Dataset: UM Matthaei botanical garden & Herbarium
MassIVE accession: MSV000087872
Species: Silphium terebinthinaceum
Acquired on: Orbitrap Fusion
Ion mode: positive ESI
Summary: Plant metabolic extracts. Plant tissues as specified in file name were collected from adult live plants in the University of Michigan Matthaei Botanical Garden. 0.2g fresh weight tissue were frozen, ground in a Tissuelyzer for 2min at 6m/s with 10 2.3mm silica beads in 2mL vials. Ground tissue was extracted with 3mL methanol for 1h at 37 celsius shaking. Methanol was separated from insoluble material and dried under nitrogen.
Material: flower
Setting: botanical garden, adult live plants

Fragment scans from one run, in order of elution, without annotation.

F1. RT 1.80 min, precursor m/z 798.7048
vs > 70 %: 274.873
s 30–70 %: 122.924 258.899
m 10–30 %: 190.912 206.886 290.846 342.860
w ≤ 10 %: 97.093 358.835 394.871 410.847 426.824

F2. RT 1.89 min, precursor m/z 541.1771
vs > 70 %: 541.174
s 30–70 %: 174.038 390.137
w ≤ 10 %: 82.935 88.036 244.079 334.672 334.709 409.132 422.933 429.112 459.557

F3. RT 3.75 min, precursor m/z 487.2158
vs > 70 %: 487.214
s 30–70 %: 441.106
m 10–30 %: 325.139 327.075 335.094
w ≤ 10 %: 307.128 309.064 334.664

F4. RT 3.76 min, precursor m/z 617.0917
vs > 70 %: 617.091
s 30–70 %: 441.106
m 10–30 %: 561.100
w ≤ 10 %: 67.950 70.955 110.030 123.041 151.039 327.075

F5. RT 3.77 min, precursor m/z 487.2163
vs > 70 %: 487.214
s 30–70 %: 441.106
m 10–30 %: 325.138 327.075 335.094
w ≤ 10 %: 191.081 307.128 309.064

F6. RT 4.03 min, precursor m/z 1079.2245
vs > 70 %: 947.187 1079.224
s 30–70 %: 331.099 639.073 771.118

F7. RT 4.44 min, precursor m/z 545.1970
vs > 70 %: 545.195
w ≤ 10 %: 101.121 213.125 493.193 497.805

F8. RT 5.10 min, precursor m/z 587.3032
vs > 70 %: 321.111 587.303
m 10–30 %: 289.085 309.112
w ≤ 10 %: 127.039 261.090 277.085 290.095 339.123

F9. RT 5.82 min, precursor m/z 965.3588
vs > 70 %: 379.172 461.175 505.165
s 30–70 %: 419.164
m 10–30 %: 483.184

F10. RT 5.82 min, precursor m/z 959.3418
vs > 70 %: 431.158 455.158
s 30–70 %: 413.148 473.168 499.148
w ≤ 10 %: 261.026 334.776 334.811 334.843 336.824 371.135 389.148 670.473 714.468 764.424

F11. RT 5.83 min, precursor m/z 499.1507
vs > 70 %: 413.148 431.158 499.156
s 30–70 %: 455.160
m 10–30 %: 163.039 371.137 389.148 473.169
w ≤ 10 %: 62.990 219.017 237.028 302.363 381.930 423.196

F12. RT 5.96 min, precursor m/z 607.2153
vs > 70 %: 607.211
m 10–30 %: 334.827 410.132
w ≤ 10 %: 61.903 71.009 81.070 82.947 90.893 334.790 334.881 364.007 450.121 471.971

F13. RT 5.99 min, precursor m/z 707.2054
vs > 70 %: 415.163 441.142
s 30–70 %: 373.153
m 10–30 %: 244.997 397.151 457.173 459.153
w ≤ 10 %: 83.057 173.012 180.787 191.022 201.007 263.008 296.886 355.142 391.163 429.178 471.188 499.187 525.163

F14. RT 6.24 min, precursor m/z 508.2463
vs > 70 %: 86.097
s 30–70 %: 227.083
m 10–30 %: 508.246
w ≤ 10 %: 132.102 173.096 334.866

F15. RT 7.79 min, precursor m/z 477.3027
vs > 70 %: 207.099
s 30–70 %: 177.088 253.140 283.151
m 10–30 %: 329.193
w ≤ 10 %: 223.130

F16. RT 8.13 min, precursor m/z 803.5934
vs > 70 %: 639.546 803.592
s 30–70 %: 187.036

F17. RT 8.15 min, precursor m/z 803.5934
vs > 70 %: 639.546 803.592
s 30–70 %: 187.036

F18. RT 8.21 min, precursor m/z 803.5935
vs > 70 %: 639.546 803.592
s 30–70 %: 187.036

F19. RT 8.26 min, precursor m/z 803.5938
vs > 70 %: 639.546 803.591
s 30–70 %: 187.036

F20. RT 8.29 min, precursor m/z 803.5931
vs > 70 %: 639.546 803.593
s 30–70 %: 187.036

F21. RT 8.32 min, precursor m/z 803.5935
vs > 70 %: 639.546 803.592
s 30–70 %: 187.036

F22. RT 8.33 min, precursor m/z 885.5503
vs > 70 %: 607.254 885.546
s 30–70 %: 547.233
m 10–30 %: 606.246 857.555
w ≤ 10 %: 579.259

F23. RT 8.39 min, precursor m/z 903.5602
vs > 70 %: 625.264
s 30–70 %: 537.249 538.256 565.244 607.254 903.557
m 10–30 %: 503.243 521.254 547.233 581.275 624.254 885.550
w ≤ 10 %: 177.088 191.106 207.099 223.128 253.140 566.247 593.238 597.271 606.245

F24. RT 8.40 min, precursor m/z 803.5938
vs > 70 %: 639.546 803.593
s 30–70 %: 187.036

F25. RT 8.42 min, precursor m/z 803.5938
vs > 70 %: 639.546 803.593
s 30–70 %: 187.036
